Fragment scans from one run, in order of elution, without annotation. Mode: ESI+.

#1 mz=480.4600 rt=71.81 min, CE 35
mz,intensity
233.2534,15
319.2793,16
320.1479,16
322.1433,16
345.0443,15
346.1451,15
357.1465,21
395.4792,14
416.9849,34
421.8238,21
423.4356,19
436.0240,31
462.2680,81
463.2018,100

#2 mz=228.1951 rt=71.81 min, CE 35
mz,intensity
94.9925,4
96.9407,6
109.0791,4
110.9378,2
133.1116,3
147.0654,4
151.1517,4
154.9701,2
175.1395,58
181.9810,2
193.0661,100
200.1912,3
210.0859,67
211.1708,67

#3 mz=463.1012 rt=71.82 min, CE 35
mz,intensity
194.0414,11
202.8964,10
247.1915,35
301.1584,100
344.1949,13
355.1685,47
389.1776,19
405.4261,17
427.5107,11
429.3161,17
439.5059,13
440.2046,13
444.1856,37
445.3421,62

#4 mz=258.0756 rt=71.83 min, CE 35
mz,intensity
119.1608,11
128.9780,10
132.0116,9
157.9294,8
162.0568,14
181.8268,12
198.9332,12
201.1276,13
215.1788,14
222.2771,19
229.0517,18
237.9689,30
240.2559,100
250.2928,14

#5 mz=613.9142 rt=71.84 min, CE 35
mz,intensity
309.1503,20
311.1298,21
349.4025,16
357.1831,17
423.2140,16
443.3417,16
464.7779,25
481.4568,23
553.2997,31
555.2338,27
580.9559,16
593.4539,22
595.3159,100
596.3258,34

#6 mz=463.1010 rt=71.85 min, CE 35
mz,intensity
246.9735,18
301.1371,100
347.1550,9
351.7266,7
354.7823,11
363.0801,10
369.1669,7
389.2075,5
402.2918,13
405.3216,8
417.4671,8
431.3636,7
444.3814,13
445.2511,42

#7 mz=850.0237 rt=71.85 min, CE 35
mz,intensity
380.2630,37
429.2811,38
435.2760,39
453.4442,64
511.3192,44
540.9896,36
542.7302,56
557.3069,35
602.8246,100
687.8797,67
714.0284,59
738.5124,51
814.8032,44
831.4786,32

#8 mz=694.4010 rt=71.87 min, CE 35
mz,intensity
240.0202,32
335.3968,27
353.1478,56
412.1115,35
482.4646,41
497.4417,100
508.1804,25
549.2198,31
562.7902,27
585.4063,45
658.2615,45
659.4007,85
676.0276,75
676.7466,46

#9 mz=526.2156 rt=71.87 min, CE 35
mz,intensity
293.3483,37
296.1728,73
309.0851,50
352.9775,46
362.1449,43
369.3516,91
394.2050,63
411.4271,76
417.4351,55
438.2198,36
466.2960,58
480.3403,60
507.8939,91
508.5746,100

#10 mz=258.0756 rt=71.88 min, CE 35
mz,intensity
157.1963,11
157.8914,12
179.0757,10
186.1174,9
192.0012,13
211.2002,12
216.2269,14
216.9506,11
229.9707,31
238.0915,14
239.1704,80
240.1321,100
241.1152,10
245.8783,12

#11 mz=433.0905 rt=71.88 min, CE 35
mz,intensity
217.0752,14
271.0926,100
344.9805,6
359.1853,3
366.0452,4
368.2983,3
385.2121,2
387.3080,2
396.7792,6
403.3686,4
414.3985,8
415.2133,19
416.1667,3
423.4576,4

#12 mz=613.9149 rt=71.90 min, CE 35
mz,intensity
329.3292,41
336.8152,36
367.3212,52
369.1455,40
383.3799,52
385.3636,44
427.4162,38
441.1926,44
520.3561,42
525.2449,49
539.0958,61
581.3599,75
595.3796,99
596.4078,100

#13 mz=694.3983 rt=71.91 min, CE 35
mz,intensity
271.2804,28
353.0848,22
406.2896,15
493.2332,12
497.1976,48
514.7631,10
521.5014,11
563.5296,11
581.5831,15
630.7925,19
659.4781,41
671.0148,18
675.8028,37
676.4592,100

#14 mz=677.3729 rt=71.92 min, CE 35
mz,intensity
246.1887,65
271.2266,42
306.8359,37
423.1935,46
480.8978,37
489.3487,82
513.5396,37
515.3996,100
573.3745,60
589.5920,42
627.2307,48
649.4243,33
659.3115,92
660.6624,36

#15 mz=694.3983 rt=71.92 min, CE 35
mz,intensity
263.1749,47
352.7948,33
438.5073,52
474.3475,27
506.9666,56
542.8113,28
563.2820,38
579.4488,37
581.4028,55
634.5143,32
635.4653,42
660.2838,68
676.9312,96
677.7647,100

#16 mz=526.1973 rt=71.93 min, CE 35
mz,intensity
195.1176,20
354.3732,29
378.3271,13
409.4600,22
417.3331,34
447.1560,21
452.5325,29
464.5089,21
465.7263,37
466.5334,18
482.2164,26
491.4715,38
508.0378,100
508.9571,50

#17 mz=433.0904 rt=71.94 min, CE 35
mz,intensity
190.1753,1
217.1533,13
271.0559,100
297.2171,2
302.1505,2
324.7362,4
345.1360,4
375.3277,5
387.0615,3
396.9154,8
398.0693,2
401.3373,2
415.3825,18
416.3827,3

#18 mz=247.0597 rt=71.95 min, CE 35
mz,intensity
217.0766,3
231.9902,100

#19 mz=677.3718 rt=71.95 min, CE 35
mz,intensity
247.1161,53
273.0518,74
414.4301,58
423.9625,52
489.9537,60
491.5926,56
588.3049,73
596.4230,56
617.3831,67
618.5764,60
645.4440,63
654.4848,63
658.8577,100
659.6213,66

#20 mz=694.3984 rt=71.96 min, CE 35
mz,intensity
301.1585,75
363.0451,44
385.0383,41
421.3883,54
441.3973,40
493.5252,40
501.2739,55
515.7892,41
560.3620,73
578.2996,57
604.9645,53
636.3746,39
637.5097,100
676.9626,89

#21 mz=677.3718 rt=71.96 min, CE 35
mz,intensity
196.9100,28
327.3388,54
461.9233,23
476.4187,20
491.3449,37
515.2589,22
520.7220,21
580.1714,34
587.4969,22
625.4744,35
636.7551,24
642.2267,36
650.6171,23
660.3514,100

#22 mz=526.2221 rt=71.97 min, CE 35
mz,intensity
329.0734,26
353.0370,26
354.1334,29
393.2130,42
394.1645,40
410.4156,37
425.2356,36
466.0140,40
482.2686,49
490.4084,37
491.1439,38
494.4191,63
508.2927,100
509.1649,86

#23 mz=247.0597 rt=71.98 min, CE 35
mz,intensity
216.9924,3
231.9940,100

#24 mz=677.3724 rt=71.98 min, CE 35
mz,intensity
289.1414,54
315.2040,68
411.9704,46
460.2135,52
496.4963,60
511.2551,64
548.5145,70
590.3934,68
601.6299,72
604.4014,46
624.9565,79
632.7631,100
646.7595,45
660.1111,78

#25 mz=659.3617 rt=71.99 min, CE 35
mz,intensity
333.2151,27
335.1971,85
351.3307,40
369.2737,45
377.3612,43
387.3614,18
405.2700,21
419.3178,24
431.3225,15
443.2703,98
461.3215,77
479.3453,100
497.2124,31
641.4492,16

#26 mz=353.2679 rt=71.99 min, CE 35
mz,intensity
123.0372,4
149.1039,4
150.9781,3
159.1147,3
161.0832,3
163.0465,5
173.0662,4
177.1719,4
243.2212,30
261.2117,100
263.2153,4
279.2598,11
317.2909,5
335.2332,40

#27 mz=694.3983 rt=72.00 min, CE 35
mz,intensity
261.1993,4
352.8456,4
355.3558,9
358.1711,59
358.8230,15
514.5803,8
534.8917,16
566.5225,3
615.5786,100
616.2653,4
630.6265,3
652.1052,4
655.5444,4
687.8464,4

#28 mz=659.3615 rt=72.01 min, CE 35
mz,intensity
261.2301,14
303.3028,15
333.3099,17
335.3442,62
351.2559,38
369.2940,44
377.3347,29
387.2685,17
419.2238,17
425.3907,19
443.2916,100
461.2306,43
479.2394,95
497.3321,38

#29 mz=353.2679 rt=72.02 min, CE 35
mz,intensity
134.9912,4
137.0777,3
149.1274,4
163.1273,6
173.1265,6
187.0995,4
191.2131,3
243.2002,31
253.1743,3
261.2234,100
263.1055,3
279.2438,13
317.3503,6
335.3330,48

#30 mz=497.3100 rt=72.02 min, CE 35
mz,intensity
243.2410,8
261.1942,18
303.3369,9
317.2343,8
323.3064,7
333.3214,9
335.3134,100
351.3057,14
369.3778,11
377.2442,8
387.3862,7
443.2741,34
461.2419,32
479.2741,39

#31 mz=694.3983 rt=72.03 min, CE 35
mz,intensity
277.3482,5
358.3454,86
529.2063,3
533.9361,5
551.6799,3
553.0084,3
605.7573,3
615.4780,100
616.2853,8
629.8665,3
644.9684,7
676.8314,3
678.3807,12
679.5830,3

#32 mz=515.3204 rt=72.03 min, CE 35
mz,intensity
229.8288,15
251.0977,14
270.9639,19
311.1113,15
313.2562,23
357.0989,12
358.1603,17
367.2866,18
385.2043,19
427.4241,22
431.1815,15
441.3349,32
472.2459,16
497.3859,100

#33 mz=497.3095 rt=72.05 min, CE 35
mz,intensity
187.0745,7
259.2821,8
261.2975,20
279.2332,7
303.3289,8
317.2669,7
335.3134,100
351.3234,23
369.3575,19
387.3780,6
405.3535,12
443.3544,29
461.4259,26
479.3531,50

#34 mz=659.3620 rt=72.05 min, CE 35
mz,intensity
261.2191,16
369.3072,26
370.3211,54
378.4203,21
388.3778,22
426.2645,17
443.3334,41
444.3749,100
461.2925,28
462.3073,83
479.5105,44
480.2846,86
498.4406,31
642.3154,27

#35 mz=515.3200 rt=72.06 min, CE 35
mz,intensity
327.3112,28
351.3291,25
357.9231,36
373.2913,22
383.3358,19
384.9304,19
404.2406,21
407.1313,25
419.3463,26
427.2943,29
435.2564,18
441.3008,51
449.4175,22
497.1131,100

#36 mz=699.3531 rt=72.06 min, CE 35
mz,intensity
347.2028,3
365.2608,7
421.2797,3
537.3504,100
538.3614,12

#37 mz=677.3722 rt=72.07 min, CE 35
mz,intensity
270.7420,38
309.3770,27
338.9399,44
431.3939,25
463.1758,35
547.1884,54
591.5147,72
594.2308,27
602.2168,25
621.6647,25
626.3577,27
647.3432,55
661.5416,35
666.7637,100

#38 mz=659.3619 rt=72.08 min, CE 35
mz,intensity
261.2830,20
335.3647,32
336.3306,45
370.4108,27
378.3591,30
388.3161,26
419.4258,28
443.4319,26
444.4265,99
462.4274,65
479.4289,29
480.3562,100
498.2623,60
642.3111,28

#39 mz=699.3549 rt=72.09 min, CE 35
mz,intensity
347.1858,3
365.1092,7
421.1845,3
537.3557,100
538.2668,15

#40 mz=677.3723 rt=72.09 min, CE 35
mz,intensity
271.0573,93
428.2915,16
463.2341,23
522.2493,19
549.1907,44
580.0087,29
591.8923,40
597.4781,22
605.1794,31
611.4886,32
619.5071,31
620.5844,16
647.0795,22
661.2935,100

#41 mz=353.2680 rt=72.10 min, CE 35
mz,intensity
160.1816,4
164.0816,5
177.2146,4
178.1131,4
243.1909,4
244.2094,27
262.2125,99
280.2891,8
292.2280,3
313.3704,6
318.2704,7
326.3103,9
331.2769,3
336.2416,100

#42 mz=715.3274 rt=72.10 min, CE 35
mz,intensity
361.0615,42
435.2021,73
437.1302,43
475.4982,65
527.2371,37
553.4158,87
576.3408,55
609.5538,54
623.5439,65
657.2991,52
679.2296,100
681.5523,43
689.0688,51
697.3540,84

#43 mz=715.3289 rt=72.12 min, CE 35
mz,intensity
323.0129,52
325.2644,32
335.0661,38
381.4090,35
399.3527,37
451.5045,34
484.3848,29
498.2858,32
521.1074,35
553.3735,60
570.0742,57
670.8461,36
696.1484,100
697.1633,56

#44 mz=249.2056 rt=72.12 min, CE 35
mz,intensity
100.9315,9
114.9671,18
116.9969,13
172.9211,58
174.9755,12
207.1390,3
217.1194,3
219.0397,3
221.2085,3
228.2708,14
231.0992,17
233.0527,7
234.1005,100
237.7448,6

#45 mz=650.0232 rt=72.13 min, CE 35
mz,intensity
270.9795,78
323.1136,29
392.4166,40
395.0829,33
427.4685,33
501.1871,34
517.1572,36
519.0740,37
591.7289,28
593.2959,28
631.2344,97
632.2558,100
635.0507,37
638.5670,27

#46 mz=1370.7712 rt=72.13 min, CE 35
mz,intensity
666.7683,30
730.5099,41
1158.2472,53
1182.2742,78
1211.1722,100

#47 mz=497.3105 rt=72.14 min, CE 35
mz,intensity
244.2550,12
260.2416,12
262.1902,17
306.3578,9
334.3534,14
335.3299,34
336.3330,100
352.3616,18
370.2215,33
378.1881,9
388.4748,9
444.3854,31
462.3507,43
480.2804,73

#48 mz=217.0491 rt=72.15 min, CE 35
mz,intensity
115.0243,1
117.1303,1
143.0488,1
145.0029,2
161.0225,1
173.0580,14
189.0433,2
201.9772,100

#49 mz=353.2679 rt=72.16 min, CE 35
mz,intensity
164.0499,4
174.1117,4
178.0863,4
188.0698,4
243.2029,7
244.2629,20
261.2816,20
262.2206,85
264.2874,5
280.2413,7
313.2484,11
318.3698,7
326.1684,5
336.2683,100

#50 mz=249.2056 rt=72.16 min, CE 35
mz,intensity
100.9492,8
114.8770,34
116.9569,28
132.8600,5
173.0321,100
175.0045,23
189.0825,5
207.0957,5
217.1399,5
221.0986,8
228.0342,11
231.0194,23
233.2369,8
234.1006,79

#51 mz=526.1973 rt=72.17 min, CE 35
mz,intensity
238.0750,36
248.9594,29
288.0038,31
346.1188,58
391.0505,44
418.2413,39
448.7619,32
468.2728,83
478.8771,29
481.1973,46
490.5473,56
507.7853,50
508.4244,100
516.5195,71

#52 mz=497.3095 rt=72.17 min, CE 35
mz,intensity
244.2250,13
256.1346,11
261.2690,9
262.2153,14
304.3125,12
334.3615,10
336.3155,100
342.3401,10
370.3261,22
378.2676,11
420.3476,10
444.4311,41
462.4326,52
480.2299,74

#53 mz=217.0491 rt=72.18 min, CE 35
mz,intensity
116.9658,1
145.0283,1
161.0945,2
172.9729,15
189.0841,2
201.9812,100

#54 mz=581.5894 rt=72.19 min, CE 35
mz,intensity
287.0405,29
320.0664,21
351.3972,19
417.1118,23
455.5323,18
467.4843,20
472.0231,36
514.9936,20
523.3148,45
537.2734,28
551.3138,20
558.5102,20
563.3245,100
564.2584,18

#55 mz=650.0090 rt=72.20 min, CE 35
mz,intensity
271.1484,52
272.0853,18
329.1844,23
394.7980,29
407.3676,16
433.2440,23
437.1488,24
536.5652,17
590.2491,25
594.4229,15
613.1790,19
619.3503,17
631.2510,100
632.2794,32

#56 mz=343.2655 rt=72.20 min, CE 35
mz,intensity
236.0693,5
244.7473,1
247.2266,1
255.0996,1
307.1932,3
325.2053,100

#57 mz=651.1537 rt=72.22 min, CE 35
mz,intensity
271.0803,100
313.2194,1
403.1691,2
433.1634,6
475.0922,3
519.1313,68
565.0648,5
633.2324,2

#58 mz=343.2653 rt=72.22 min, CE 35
mz,intensity
123.0402,1
236.0734,3
244.8780,2
247.2286,1
307.2291,4
325.2464,100

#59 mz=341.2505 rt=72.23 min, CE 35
mz,intensity
109.0712,2
121.1303,3
135.0670,4
147.0161,2
149.1009,1
160.9787,2
183.1349,2
217.1301,2
231.1907,2
245.1734,2
247.1873,3
281.3163,1
305.2773,3
323.2448,100

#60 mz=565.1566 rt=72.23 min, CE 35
mz,intensity
271.0998,100
382.4688,1
400.2880,5
401.1958,3
403.2189,4
433.1178,46
529.0369,3
546.4053,5
547.3881,2

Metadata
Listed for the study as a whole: Petroselinum crispum, blank sample
Mass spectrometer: LTQ-FT (Thermo Fisher Scientific)
This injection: treatment: greenhouse grown; organism: Petroselinum crispum; tissue: shoot; cultivar: Paramount
Data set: LC-MS analysis of parsley
Repository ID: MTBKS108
